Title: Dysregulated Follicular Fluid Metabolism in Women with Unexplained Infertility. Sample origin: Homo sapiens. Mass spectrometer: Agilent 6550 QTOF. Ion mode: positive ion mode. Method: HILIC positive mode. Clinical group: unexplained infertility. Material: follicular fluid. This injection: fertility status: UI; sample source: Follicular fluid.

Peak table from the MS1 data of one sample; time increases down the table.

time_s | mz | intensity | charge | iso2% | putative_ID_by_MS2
62 | 430.2407 | 4.7e4 | - | - |
62 | 634.4469 | 3.0e4 | - | - |
62 | 678.4726 | 2.9e4 | - | - |
62 | 576.4052 | 2.6e4 | 1 | - |
62 | 590.4210 | 2.6e4 | - | - |
62 | 194.1158 | 2.6e4 | - | - |
62 | 620.4310 | 2.5e4 | 1 | - |
62 | 766.5245 | 2.0e4 | - | - |
62 | 546.3947 | 2.0e4 | - | - |
62 | 708.4842 | 1.9e4 | 1 | - |
62 | 440.4057 | 1.3e4 | - | - |
62 | 723.5036 | 1.3e4 | - | - |
62 | 512.4105 | 1.1e4 | - | - |
62 | 556.4372 | 1.1e4 | - | - |
62 | 468.3856 | 1.0e4 | - | - |
62 | 600.4624 | 9.4e3 | - | - |
62 | 615.4477 | 9.2e3 | - | - |
62 | 571.4221 | 8.8e3 | - | - |
62 | 227.1985 | 8.4e3 | - | - |
62 | 644.4886 | 8.4e3 | - | - |
62 | 796.5339 | 8.4e3 | - | - |
62 | 468.4365 | 8.0e3 | - | - |
65 | 376.2579 | 7.3e6 | 1 | 3 |
65 | 609.2772 | 2.1e6 | 1 | 7 | Reserpine, C33H40N2O9 [M+H]+
65 | 393.2837 | 2.0e6 | 1 | 3 |
65 | 286.1421 | 4.9e5 | - | - | Piperine, C17H19NO3 [M+H]+
65 | 191.1781 | 4.4e5 | 1 | - | C14H23+
65 | 434.3099 | 3.4e5 | 1 | - |
65 | 135.1156 | 2.4e5 | 1 | - | C10H15+
65 | 332.2769 | 9.0e4 | 1 | - |
65 | 209.1883 | 8.9e4 | - | - |
65 | 398.2381 | 8.9e4 | - | - |
65 | 151.0951 | 7.6e4 | - | - |
65 | 341.2659 | 6.8e4 | 1 | - |
65 | 297.2398 | 5.4e4 | - | - |
65 | 312.1571 | 4.7e4 | - | - |
65 | 149.1310 | 4.0e4 | - | - |
65 | 599.3849 | 4.0e4 | 1 | - |
65 | 121.0997 | 3.8e4 | - | - |
65 | 331.2241 | 3.4e4 | - | - |
65 | 315.2292 | 3.4e4 | - | - |
65 | 253.2139 | 3.0e4 | - | - |
65 | 381.2577 | 2.3e4 | - | - |
65 | 107.0843 | 2.2e4 | - | - |
65 | 115.0529 | 2.1e4 | - | - |
65 | 667.2338 | 1.8e4 | - | - |
65 | 238.0973 | 1.7e4 | - | - |
65 | 139.1211 | 1.6e4 | - | - |
65 | 488.3529 | 1.4e4 | - | - |
65 | 133.0989 | 1.4e4 | - | - |
65 | 109.0997 | 1.3e4 | - | - |
65 | 337.2322 | 1.2e4 | - | - |
65 | 146.1157 | 1.1e4 | - | - |
65 | 460.2523 | 1.0e4 | - | - |
65 | 579.2645 | 8.7e3 | - | - |
65 | 568.4222 | 8.7e3 | - | - |
65 | 352.3168 | 8.1e3 | - | - |
65 | 444.3268 | 7.4e3 | - | - |
68 | 415.2095 | 5.2e5 | 1 | 4 |
68 | 316.2100 | 3.2e5 | - | - | C16H30NO5+
68 | 387.1786 | 2.6e5 | 1 | - |
68 | 119.0844 | 1.5e5 | 1 | - |
68 | 100.0747 | 1.4e5 | - | - |
68 | 473.2614 | 1.2e5 | 1 | - |
68 | 432.2352 | 9.5e4 | 1 | - |
68 | 105.0689 | 9.3e4 | - | - |
68 | 228.2303 | 7.8e4 | - | - |
68 | 557.4384 | 6.1e4 | - | - |
68 | 445.2305 | 5.2e4 | - | - |
68 | 404.2034 | 5.0e4 | - | - |
68 | 288.2873 | 4.8e4 | 1 | - |
68 | 437.1894 | 1.7e4 | - | - |
68 | 133.0840 | 1.4e4 | - | - |
68 | 135.0794 | 1.2e4 | - | - |
68 | 281.1366 | 1.1e4 | - | - |
68 | 117.0534 | 1.0e4 | - | - |
68 | 328.2303 | 9.0e3 | - | - |
68 | 314.2149 | 8.7e3 | - | - |
68 | 103.0527 | 8.0e3 | - | - |
68 | 117.0677 | 7.3e3 | - | - |
71 | 876.7946 | 2.9e5 | 1 | 16 |
71 | 485.3550 | 1.2e5 | 1 | 5 |
71 | 902.8090 | 8.7e4 | 1 | - | C57H108NO6+
71 | 114.0904 | 7.0e4 | - | - |
71 | 294.1578 | 6.2e4 | 1 | - |
71 | 274.2716 | 5.3e4 | - | - |
71 | 850.7779 | 4.4e4 | 1 | 18 |
71 | 476.3025 | 3.0e4 | 1 | - |
71 | 432.2758 | 2.8e4 | - | - |
71 | 521.3312 | 2.7e4 | 1 | 28 |
71 | 346.2198 | 2.6e4 | - | - |
71 | 520.3284 | 2.6e4 | - | - |
71 | 130.1577 | 2.3e4 | - | - |
71 | 564.3543 | 2.2e4 | 1 | - |
71 | 608.3816 | 1.6e4 | - | - |
71 | 287.2176 | 1.4e4 | - | - |
71 | 267.1779 | 1.3e4 | - | - |
71 | 881.7465 | 1.1e4 | - | - |
71 | 302.3027 | 1.0e4 | - | - |
74 | 272.1834 | 2.5e4 | - | - |
